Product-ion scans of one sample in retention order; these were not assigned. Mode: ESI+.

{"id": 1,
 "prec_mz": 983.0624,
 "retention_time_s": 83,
 "masses": [922.0109,923.0100,776.9344,132.0751,87.0440,362.9238,477.9713,642.7278,636.5939,521.1222,909.4052,924.0121,750.7831,902.0108,618.7990,656.6160,922.1525,947.5582,766.5963,924.1033,706.6925,513.9811,927.3816,724.5657,662.5435,944.0124,867.9728],
 "heights": [100,21,14,13,13,13,12,12,12,11,9,9,9,9,8,8,8,8,8,8,7,6,6,6,6,6,5]}

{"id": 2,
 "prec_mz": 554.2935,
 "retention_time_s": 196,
 "masses": [181.0896,394.0700,285.1402,279.1091,244.0584,362.6591,195.0890,445.1170,220.1353,382.9356,126.0284,174.0084,224.7938,444.1151,216.0424,390.2056,293.1534,393.9057,219.1275,525.2924,372.0959,474.2283,508.1214,212.0835,338.1099,281.0760,411.9738,472.9780,539.3085,280.1240,292.1508,332.0580,389.2175,209.0715,476.1958,491.0904],
 "heights": [100,73,66,60,55,51,48,48,47,46,45,44,40,40,40,39,38,38,38,38,37,37,37,35,35,34,33,33,33,33,31,31,31,31,30,30]}

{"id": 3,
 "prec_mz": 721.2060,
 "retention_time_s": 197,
 "masses": [372.0891,373.0952,294.0997,213.0396,394.0662,214.0510,132.0729,374.0016,295.1310,344.0686,147.0566,313.1141,372.0242,540.0009,102.1316,126.0219,252.1688,350.0536,77.9733,295.1110,337.0905,185.0683,120.0539,203.9856,226.1251,295.1567,366.2073,575.3081,160.0153,232.0591,403.8272,571.1625,183.1313,422.2373,556.1216,365.0327],
 "heights": [100,45,23,19,15,11,10,10,10,10,10,10,9,9,9,9,9,9,9,9,9,8,8,8,8,8,8,8,8,8,8,8,8,8,8,8]}

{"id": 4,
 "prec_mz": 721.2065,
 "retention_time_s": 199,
 "masses": [372.0882,373.0921,213.0440,294.1095,374.0875,182.0022,166.0573,295.1087,215.0499,236.9272,129.0783,240.0527,321.8172,592.3550,664.0338,84.0459,214.0491,337.0907,525.2923,115.0566,405.0227,229.1367,371.1506,375.0888,296.1208,409.6971,390.2016,312.1303,368.9517,417.1182,340.1197,343.9655,615.2786,299.0427,126.0219,643.3130],
 "heights": [100,32,16,16,8,7,6,4,4,4,4,4,4,4,4,4,4,4,3,3,3,3,3,3,3,3,3,3,3,3,3,3,3,3,3,3]}

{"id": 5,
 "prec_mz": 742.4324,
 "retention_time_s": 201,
 "masses": [310.1985,211.1223,425.2281,524.3015,312.1430,637.3888,282.1991,525.3047,423.2846,203.9799,394.0753,528.3310,185.1415,311.2015,215.0833,426.2325,212.1360,742.4236,183.1277,395.2884,133.0587,219.1127,529.3371,395.0694,424.2932,496.3040,522.8708,323.1292,442.6998,530.3480,211.0683,115.0581,298.7400,526.3151,132.9610,507.2386],
 "heights": [100,98,70,63,39,33,29,28,25,24,23,22,21,21,21,19,18,16,15,15,15,14,14,13,13,12,12,11,11,10,10,10,10,10,10,10]}

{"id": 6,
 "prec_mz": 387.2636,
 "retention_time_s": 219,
 "masses": [205.1102,178.0964,179.1012,206.1171,161.9907,371.1736,355.2691,235.0733,136.0465,188.0091,288.9294,199.9649,279.1294,207.1183,223.1246,285.0025,360.2325,287.1310,294.1739,122.9912,369.1770,154.9800,185.1332,285.1066,332.2173,227.0349,204.1248,237.0098,203.8465,289.9914,213.8300,205.1572,263.0977,179.1283,218.2778],
 "heights": [100,31,11,8,7,6,6,6,6,5,5,5,5,5,5,5,5,5,5,4,4,4,4,4,4,4,4,4,4,4,3,3,3,3,3]}

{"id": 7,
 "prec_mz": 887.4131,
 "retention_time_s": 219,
 "masses": [229.1357,230.1400,583.3126,357.1994,566.2673,211.0251,355.1541,146.8613,868.9868,170.0394,540.9531,231.1394,230.2878,169.0117,358.2091,565.0693,470.8315,590.9091,700.2815,802.4241,131.0944,205.0576,391.7071,682.3539,779.4254,257.0478,355.1979,551.2802,726.9493,478.8325,691.6546,716.7587,648.9573,689.0273,766.0079,583.3947],
 "heights": [100,34,17,17,14,11,11,11,10,10,10,10,9,9,9,9,9,9,9,9,9,9,8,8,8,8,8,8,8,8,8,7,7,7,7,7]}

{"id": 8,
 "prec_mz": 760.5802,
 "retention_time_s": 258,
 "masses": [184.0493,760.5870,124.9712,203.0383,134.9748,135.8332,203.0837,254.8246,223.1275,591.1460,119.8775,302.1137,422.8258,195.0859,335.9164,494.8685,538.5099,576.5439,284.1339,579.1769,657.7580,354.0561,435.0538,471.2112,272.0437,444.2072,338.9510,340.2700,185.0548,310.7511,353.2261,129.0720,430.9585,360.9120,400.1583,408.9485],
 "heights": [100,14,13,13,12,12,12,12,12,11,11,11,11,10,10,10,10,10,10,9,9,9,9,9,8,8,8,8,8,8,8,8,8,8,7,7]}

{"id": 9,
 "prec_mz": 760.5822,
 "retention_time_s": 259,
 "masses": [184.0505,760.5718,86.0589,121.0538,465.2319,185.0466,134.9702,473.0356,261.0957,185.0818,255.0944,260.0302,445.2384,656.7794,456.9251,284.0702,718.9903,110.0424,360.0287,402.8491,609.8958,378.9583,621.0563,361.0706,527.9335,120.0495,287.0366,412.7487,296.9081,251.0776,276.0886,449.0722,516.9648,547.1199,598.1263,87.0032],
 "heights": [100,26,17,15,13,13,13,13,13,12,12,12,12,12,12,12,12,12,11,11,11,11,11,11,11,11,11,11,11,10,10,10,10,10,10,10]}

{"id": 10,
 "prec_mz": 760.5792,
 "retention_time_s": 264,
 "masses": [184.0489,760.5856,297.1889,267.0643,480.8005,136.0139,325.0132,277.1598,224.0103,414.9567,538.8649,639.0239,292.7740,615.6777,186.0622,410.6913,242.9227,397.9560,461.1031,624.3201,217.1072,222.9582,229.1035,185.0682,581.2404,646.3616,172.0050,184.0903,438.9475,546.1390,624.9760,638.8731,242.0930,603.3298,256.8040,313.1843],
 "heights": [100,15,14,13,13,12,12,12,12,11,11,10,10,10,10,10,10,10,10,10,9,9,9,9,9,9,9,9,9,9,9,9,9,9,8,8]}

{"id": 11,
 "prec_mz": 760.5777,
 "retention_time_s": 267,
 "masses": [184.0495,760.5746,185.0531,585.0661,352.1467,649.1135,124.9681,199.1614,206.0550,622.6618,257.0538,274.0637,271.1194,107.0383,397.0996,542.5718,146.9576,221.0533,338.1020,699.8546,441.3161,410.0869,726.5571,162.9739,401.0670,536.8359,98.8819,603.2171,118.0598,183.0935,173.0495,266.0887,342.9113,355.0363,569.9559,571.9842],
 "heights": [100,15,13,9,8,8,8,7,7,7,7,7,6,6,6,6,6,6,6,6,6,6,6,6,6,6,5,5,5,5,5,5,5,5,5,5]}

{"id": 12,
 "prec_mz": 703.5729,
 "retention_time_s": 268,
 "masses": [184.0511,129.0715,185.0535,184.0850,132.0752,609.1791,321.8812,267.1017,234.1231,574.1262,437.0587,626.5028,198.0660,603.1737,293.1109,469.6933,570.9630,637.6479,130.0356,304.9607,686.8477,342.0765,350.9579,447.9691,468.9698,476.8551,478.3203,142.9195,541.9150,549.9926,295.0713,345.2127,585.8218,682.9718,521.9895,633.1481],
 "heights": [100,13,11,8,8,8,7,7,7,7,7,7,6,6,6,6,6,6,6,5,5,5,5,5,5,5,5,5,5,5,5,5,5,5,5,4]}

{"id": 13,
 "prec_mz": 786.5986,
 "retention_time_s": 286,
 "masses": [184.0493,146.9534,417.0690,784.5827,120.0472,384.7188,185.0478,724.4835,187.0560,199.0660,212.0861,502.3253,452.0002,483.9482,668.0809,672.8731,86.0596,337.0866,522.3343,594.2427,157.0287,303.0298,649.8127,153.0379,541.1097,669.4329,158.8177,258.9923,167.0116,665.0015,719.3521,782.5542,434.6678,666.4744,313.2545,338.0948],
 "heights": [100,30,17,16,13,13,13,13,13,13,13,13,13,12,12,12,12,12,12,12,12,12,12,11,11,11,11,11,11,11,11,11,11,11,10,10]}

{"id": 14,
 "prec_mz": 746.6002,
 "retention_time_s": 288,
 "masses": [184.0495,603.5209,185.0548,53.0090,164.0289,452.8965,604.5487,184.0821,186.1461,283.1424,345.9514,514.8645,372.7412,169.1045,232.0043,199.1586,300.9395,474.8771,285.2069,423.6841,460.0362,302.8739,667.0432,420.8368,542.4792,576.8486,651.1256,746.5926,481.0224,502.9179,513.6923,610.2289,302.9051,480.7434,256.8020,613.8485],
 "heights": [100,22,18,14,13,13,13,12,12,12,12,11,11,10,10,10,10,10,10,10,10,10,10,9,9,9,9,9,9,9,9,9,9,9,9,9]}

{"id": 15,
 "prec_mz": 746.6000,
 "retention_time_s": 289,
 "masses": [184.0499,746.5989,744.5827,392.9904,462.2563,176.0415,302.1584,86.0596,177.0877,604.5311,242.1331,273.0150,449.8221,269.1394,508.9278,345.1571,359.2480,595.3871,661.7197,330.1729,482.9037,603.5312,104.0719,176.9237,691.3456,355.2163,742.5554,622.0223,162.0286,177.0136,361.2658,452.8122,640.7133,408.0044,550.0575,581.4368],
 "heights": [100,32,15,11,11,11,11,10,10,10,10,10,10,10,10,9,9,9,9,9,9,9,9,9,9,8,8,8,8,8,8,8,8,8,8,8]}

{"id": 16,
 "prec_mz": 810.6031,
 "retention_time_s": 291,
 "masses": [184.0506,810.5983,207.9775,508.2063,485.9756,181.0601,266.1603,177.8877,485.2133,438.2191,353.1812,655.4503,184.0830,403.8672,299.0839,388.1269,127.0687,306.8209,420.0954,547.0222,374.8133,473.0902,475.2373,477.2068,289.8627,342.1795,442.2400,605.9990,203.0383,756.5313,191.0446,231.0487,339.8226,524.4724,146.9553,337.0752],
 "heights": [100,22,15,15,14,13,13,13,13,12,12,12,11,11,11,11,11,11,11,11,11,10,10,10,10,10,10,10,10,10,10,10,10,10,10,10]}

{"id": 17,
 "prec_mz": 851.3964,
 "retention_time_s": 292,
 "masses": [437.1853,438.1892,439.1878,807.9945,441.1927,301.1400,438.1400,473.1681,412.8780,565.0031,234.1080,494.9392,213.1067,437.3332,510.2655,120.0648,370.7256,81.0340,666.4845,475.2373,547.0316,401.7685,437.1087,646.9281,84.0404,600.7108,835.0092,213.0719,321.8171,504.3239,192.0214,559.2106,102.0170,384.3216,457.1929,512.1307],
 "heights": [100,32,12,10,6,4,4,4,4,3,3,3,3,3,3,3,3,3,3,3,3,3,3,3,3,3,3,3,3,3,3,3,3,3,3,3]}

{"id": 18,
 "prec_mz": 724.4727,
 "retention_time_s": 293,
 "masses": [437.1867,184.0494,438.1892,542.4913,666.4766,310.2533,667.4834,543.4924,221.1718,439.1935,131.0375,438.2691,289.1254,130.0764,390.1859,437.5286,437.0436,272.8510,361.2683,427.2727,631.3138,86.0616,520.5100,549.1212,322.9236,371.1506,502.4786,266.9264,146.9571,162.0211,246.9959,77.9628,304.2634,437.2409,334.1769,492.8892],
 "heights": [100,35,31,19,12,11,10,10,7,7,6,6,6,6,6,6,6,6,6,6,5,5,5,5,5,5,5,5,5,5,5,5,5,5,5,5]}

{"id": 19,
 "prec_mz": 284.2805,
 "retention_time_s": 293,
 "masses": [106.0507,270.2634,164.0648,95.0461,186.0487,88.0367,134.0362,244.2447,169.0970,271.2606,129.0128,140.1260,224.2218,211.1233,268.2532,269.2114,145.0741,269.1364,267.0790],
 "heights": [100,76,38,37,35,35,34,34,31,30,28,28,28,27,27,26,25,25,15]}

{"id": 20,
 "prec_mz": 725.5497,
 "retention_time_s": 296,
 "masses": [437.1855,438.1884,666.4844,542.4847,439.1907,725.5562,543.4891,585.5200,184.0508,557.2198,146.9524,456.1987,155.0437,361.2638,667.4788,361.2972,113.0751,542.3132,345.1451,157.0736,303.1131,225.1247,633.3032,451.1599,242.1395,517.2541,189.1476,552.9430,422.3027,104.0720,506.8001,203.9657,306.0275,354.8944,715.5563,121.0954],
 "heights": [100,40,19,16,11,10,9,8,8,7,6,6,6,6,5,5,5,5,5,5,5,4,4,4,4,4,4,4,4,4,4,4,4,4,4,4]}

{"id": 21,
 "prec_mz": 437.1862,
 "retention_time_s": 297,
 "masses": [437.1850,303.1061,134.9771,174.9327,313.1070,297.3260,198.0296,215.0819,135.0464,266.1278,377.1839,337.1854,234.1048,343.0368,347.1768,245.0935,274.9203,133.0711,241.9538,107.0487,211.0163,325.2606,234.1565,244.2415,226.9150,349.4326,383.2271,414.7583,435.2402,417.2236,339.2071,355.1977,419.0447,433.7650,58.0479,138.8789],
 "heights": [100,8,7,7,7,7,7,6,6,6,6,5,5,5,5,5,5,4,4,4,4,4,4,4,4,4,4,4,3,3,3,3,3,3,3,3]}

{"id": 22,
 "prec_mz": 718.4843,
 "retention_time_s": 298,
 "masses": [304.2720,305.2729,184.0508,437.1836,256.2417,306.2741,135.0880,176.0046,272.7819,104.0720,305.1794,661.0452,183.9960,353.1661,181.1109,305.1169,283.1661,146.9529,124.0895,215.1140,669.4951,684.4688,177.0481,547.3104,701.8286,129.0805,263.7687,331.2215,439.1882,124.9705,540.4582,122.0517,307.1657,318.0122,155.9542,329.9780],
 "heights": [100,25,23,16,9,9,7,6,6,6,6,6,5,5,5,5,5,5,5,5,5,5,5,5,5,5,5,4,4,4,4,4,4,4,4,4]}

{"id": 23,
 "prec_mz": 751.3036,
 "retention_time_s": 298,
 "masses": [437.1866,361.2646,438.1848,337.0928,184.0491,387.2838,308.0862,363.2777,441.2329,163.9858,504.8819,86.0578,695.4432,119.0494,297.0964,611.5390,134.8731,242.1363,245.0686,362.2697,723.4746,725.5523,571.4617,658.6757,264.1305,485.3315,146.9561,230.0343,325.2928,245.2180,136.0418,145.0692,205.1828,366.1425,734.5529,84.0404],
 "heights": [100,34,31,30,22,12,10,10,9,9,9,9,9,8,8,8,8,8,8,8,8,8,8,8,8,8,8,8,8,8,7,7,7,7,7,7]}

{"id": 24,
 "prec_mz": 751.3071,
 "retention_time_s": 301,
 "masses": [437.1853,337.0918,361.2631,438.1903,184.0509,389.2971,303.1165,365.1306,337.1598,439.1945,307.2877,613.5468,437.0711,338.2595,388.1973,374.7285,362.2538,168.0179,187.0480,213.1589,185.0551,367.1932,542.4731,678.9877,381.0663,178.1397,320.8512,187.0751,261.2402,556.5716,199.1503,288.0546,438.3521,174.9222,421.1798,564.4927],
 "heights": [100,44,30,26,25,17,15,15,14,13,12,11,11,10,10,10,10,9,9,9,9,9,8,8,8,8,8,8,8,8,7,7,7,7,7,7]}

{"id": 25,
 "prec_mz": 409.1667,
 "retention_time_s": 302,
 "masses": [409.1678,146.9552,177.0665,147.8339,321.1253,235.0395,259.3156,124.9682,204.1133,184.0444,323.0770,177.0004,121.0647,313.1877,407.2298,145.0500,276.9413,349.1315,150.1955,335.1477,159.0884,213.0630,298.1526,331.2141,349.2281,109.0661,55.0075,311.1505,150.9788,147.9500,146.0863,243.0807,96.0529,333.1236],
 "heights": [100,12,12,10,10,10,10,9,9,9,9,8,8,8,8,8,8,7,7,7,7,7,7,7,7,7,6,6,6,6,5,5,5,4]}

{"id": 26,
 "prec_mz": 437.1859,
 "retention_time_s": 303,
 "masses": [437.1864,303.1051,289.0878,128.0005,267.0852,116.0268,157.0361,322.2912,185.0788,331.2031,80.9122,150.0736,186.8846,323.1697,284.9585,299.6820,395.1607,228.1954,235.0882,255.9966,356.8629,332.2350,434.1870,257.2961,337.1874,361.1834,164.9469,377.1800,172.9554,297.1989,184.0524,244.8537,229.1003,240.9928,305.1235,381.1087],
 "heights": [100,15,7,6,5,5,5,5,5,5,5,4,4,4,4,4,4,4,4,4,4,4,4,4,4,4,3,3,3,3,3,3,3,3,3,3]}

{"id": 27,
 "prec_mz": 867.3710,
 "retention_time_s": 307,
 "masses": [453.1599,454.1631,455.1625,456.1595,438.1862,437.1855,457.1628,266.1050,313.1033,226.1070,809.5841,395.3784,453.2614,455.2521,454.5228,392.0531,267.1016,227.0407,345.0316,346.0737,411.1466,449.4385,119.0532,195.8866,86.0578,381.1555,522.4980,368.9361,435.0783,608.5019,666.4622,150.0932,451.4595,454.2375,454.3025,529.1397],
 "heights": [100,29,19,4,4,4,2,2,2,2,2,2,2,2,2,2,2,2,2,2,2,2,2,2,2,2,2,2,2,2,2,1,1,1,1,1]}

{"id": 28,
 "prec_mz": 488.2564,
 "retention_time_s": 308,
 "masses": [119.0534,135.0492,266.1926,102.9087,177.0004,136.0649,454.1499,109.0308,178.0680,142.9717,170.9219,281.1178,478.3146,366.9950,184.9843,215.0847,193.0807,471.0037,172.9973,297.1203,271.0541,229.0342,251.9603,217.0047,443.0219,471.1763],
 "heights": [100,28,17,13,13,11,11,11,11,11,10,10,10,10,9,9,9,9,8,8,7,7,7,5,5,5]}

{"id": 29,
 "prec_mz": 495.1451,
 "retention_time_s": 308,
 "masses": [437.1860,438.1877,184.0487,437.2403,439.1977,412.7124,86.0597,438.2530,105.1071,151.0864,195.0140,227.0319,246.0750,187.1214,187.0535,357.2202,218.0546,358.1075,440.9241,54.0132,339.2073,261.1214,441.8555,394.2686,163.0502,319.1052,339.4123,83.0062,169.0168,175.0090,452.1274,245.0905,428.0867,436.7472,435.0869,375.1636],
 "heights": [100,41,31,18,12,11,10,10,10,10,10,10,9,9,9,8,8,8,8,8,8,8,8,7,7,7,7,7,7,7,7,6,6,6,6,6]}

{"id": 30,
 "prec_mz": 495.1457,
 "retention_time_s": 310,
 "masses": [437.1848,184.0516,303.1071,438.1868,93.8690,231.0548,455.2271,141.0455,169.9772,341.3711,185.0607,147.0880,275.1513,311.2432,453.1554,227.0290,343.8881,48.9599,80.9087,427.3920,136.0651,174.9881,348.2817,177.0270,427.2523,278.2268,179.0299,308.1039,436.1742,313.2479,452.4701,312.2494,424.1678,440.1106,472.9823,152.9963],
 "heights": [100,42,26,25,14,12,11,11,11,11,11,11,11,10,10,10,10,9,9,9,9,9,9,9,9,8,8,8,7,7,7,7,7,7,7,7]}

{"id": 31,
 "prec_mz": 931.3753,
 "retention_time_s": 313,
 "masses": [517.1649,518.1709,517.2269,437.1835,337.2582,725.5497,147.0420,250.1427,756.5515,439.2639,519.1832,438.1855,456.8950,783.5585,161.0657,159.0734,273.9190,289.0946,515.2527,197.1045,782.5609,521.1900,726.5476,733.5560,782.6240,818.6319,479.3193,522.2798,870.6216,495.1859,550.1506,795.5119,592.7124,796.6281,814.4927,499.3090],
 "heights": [100,22,20,17,11,9,8,8,7,7,7,7,6,6,6,6,6,6,6,5,5,5,5,5,5,5,5,5,5,5,5,5,5,5,5,4]}

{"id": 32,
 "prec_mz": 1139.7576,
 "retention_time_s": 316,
 "masses": [725.5559,726.5575,437.1787,666.4734,392.2777,724.5462,617.1389,728.5093,438.1772,673.2400,713.0752,722.5569,698.6201,726.6973,727.5637,364.2507,361.2956,585.5171,338.9803,438.2316,561.3516,361.2663,553.1394,439.1867,310.7485,337.6529,324.7733,399.9774,574.2645,723.6406,514.9915,675.1136,722.5007,1007.4724,612.0038,657.2737],
 "heights": [100,87,36,19,17,14,13,13,12,11,10,10,10,10,10,9,9,9,9,9,9,8,8,8,8,8,7,7,7,7,7,7,7,7,7,7]}

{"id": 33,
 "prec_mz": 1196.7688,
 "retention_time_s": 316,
 "masses": [782.5637,783.5697,437.1836,783.5212,784.5502,725.5638,787.5932,439.1883,723.4880,726.5487,785.5007,779.5967,782.7228,778.3040,567.7375,779.4987,759.5732,728.1985,428.7451,781.3628,204.0652,1130.3015,670.1744,783.7031,691.0691,724.5022,781.6740,724.2343,583.5579,781.4695,384.7270,566.2796,726.6027,786.6411,410.3894,778.4847],
 "heights": [100,79,47,31,28,26,14,13,12,12,12,11,11,10,10,10,9,9,9,9,9,9,8,8,8,8,8,8,8,8,7,7,7,7,7,7]}

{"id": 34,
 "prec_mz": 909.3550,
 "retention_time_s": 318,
 "masses": [437.1848,438.1858,497.1438,495.1431,453.1525,499.1530,496.1463,439.2016,498.1464,511.1550,412.2602,470.8445,343.3426,317.2506,284.0099,380.7522,184.0581,146.9577,457.2439,491.2487,497.2239,531.1816,628.5098,696.9344,626.2641,441.1371,437.3243,446.0945,489.1805,511.1056,725.5349,784.5557,298.9532,304.0692,381.7032,438.2732],
 "heights": [100,30,14,11,9,7,7,6,5,5,5,4,4,4,4,4,4,4,4,4,4,4,4,4,4,4,3,3,3,3,3,3,3,3,3,3]}

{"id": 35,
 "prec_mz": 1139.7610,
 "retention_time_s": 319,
 "masses": [725.5544,726.5576,437.1853,727.5595,438.1855,723.5668,728.5126,729.5253,585.5237,728.5756,449.2194,622.9968,666.4751,362.2537,608.8796,584.5568,716.3644,195.0749,201.8444,438.2313,727.6799,362.3105,576.5100,677.2584,718.4942,362.1175,387.8173,722.5443,723.0356,788.5023,212.0804,720.3551,668.4974,583.5046,692.0410,725.6640],
 "heights": [100,64,26,24,11,10,9,9,7,7,7,7,7,7,7,6,6,6,6,6,6,6,6,6,6,5,5,5,5,5,5,5,5,5,5,5]}

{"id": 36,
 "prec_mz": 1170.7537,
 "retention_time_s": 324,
 "masses": [756.5495,754.5331,757.5521,755.5381,437.1844,725.5569,758.5543,361.2617,752.5215,760.5646,726.5556,754.6195,229.1395,718.9099,437.2538,264.2467,657.2070,657.2426,439.1765,519.8748,757.1749,782.5659,623.3568,184.0822,495.1644,734.5741,438.1835,341.1173,783.5644,791.6873,233.0018,345.9110,818.6890,613.1054,440.2103,667.4903],
 "heights": [100,75,46,28,26,22,20,15,15,15,13,13,12,12,12,11,11,11,11,11,11,11,11,10,10,10,10,10,10,10,9,9,9,9,9,9]}

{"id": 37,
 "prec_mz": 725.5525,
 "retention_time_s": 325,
 "masses": [666.4802,542.4854,725.5498,361.2653,543.4886,667.4847,146.9541,184.0514,668.4847,362.2681,337.2590,364.2455,438.1895,330.2670,585.5214,586.5223,151.1157,265.2367,544.4932,149.1205,722.5370,135.0587,238.9327,392.2815,95.0495,186.0518,216.9784,423.2059,502.5056,264.2856,534.4210,543.4466,111.0836,119.0537,465.3133,255.0467],
 "heights": [100,70,66,45,44,38,36,30,29,26,26,24,24,17,17,14,13,13,13,12,12,12,12,12,12,12,12,12,12,11,11,11,11,11,11,11]}

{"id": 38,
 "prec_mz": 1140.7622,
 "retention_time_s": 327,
 "masses": [725.5521,726.5542,437.1801,666.4755,667.4825,728.5215,782.5627,729.5237,586.5195,727.5602,791.4072,229.1244,315.0197,550.8408,722.5332,207.9744,459.2307,725.9410,622.3592,727.4844,416.9431,768.5765,722.3408,730.3098,755.5289,492.8224,542.4838,792.5764,730.5814,857.2993,703.6197,757.5300,864.7599,724.5303,953.3490,571.0574],
 "heights": [100,72,15,15,14,11,11,9,9,8,8,8,7,7,7,7,7,7,7,7,7,7,6,6,6,6,6,6,6,6,6,6,6,6,6,6]}

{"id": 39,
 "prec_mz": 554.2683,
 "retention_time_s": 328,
 "masses": [140.0388,141.0429,437.1783,438.1914,139.0827,303.1196,195.1054,231.0393,450.4376,134.9723,371.7554,469.2836,160.9824,299.0973,142.0364,278.2661,340.0018,389.3029,439.1762,295.1290,435.8580,500.0421,156.0211,448.3347,283.1859,273.9222,229.0190,443.2476,235.0547,511.1049,188.0552,186.1000,338.0764,437.1289,440.2309,214.0798],
 "heights": [100,18,18,16,12,12,11,10,10,10,10,10,9,9,9,9,9,8,8,8,8,7,7,7,7,6,6,6,6,6,6,5,5,5,5,4]}

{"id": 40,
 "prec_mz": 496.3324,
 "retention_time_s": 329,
 "masses": [184.0503,86.0586,437.1883,185.0530,494.5624,107.0507,124.9709,134.9608,263.0620,241.1133,218.9625,438.1910,186.0502,144.8441,337.0058,241.2522,235.0425,339.0166,269.0546,345.0758,120.0559,169.0193,439.1945,133.0389,204.0394,263.0845,473.9550,274.1691,393.0810,303.1024,394.1223,257.2165,225.0857,243.0404,425.3391,326.1035],
 "heights": [100,24,24,21,19,12,11,10,9,9,9,9,9,8,8,8,7,7,7,7,7,7,7,7,6,6,6,6,6,6,5,5,5,5,5,4]}

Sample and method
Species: Homo sapiens
Acquired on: maXis
Material: mouth rinse
Method: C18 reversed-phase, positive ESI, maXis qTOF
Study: Cross Sectional CF Sputum Samples
Keywords: cystic fibrosis, sputum
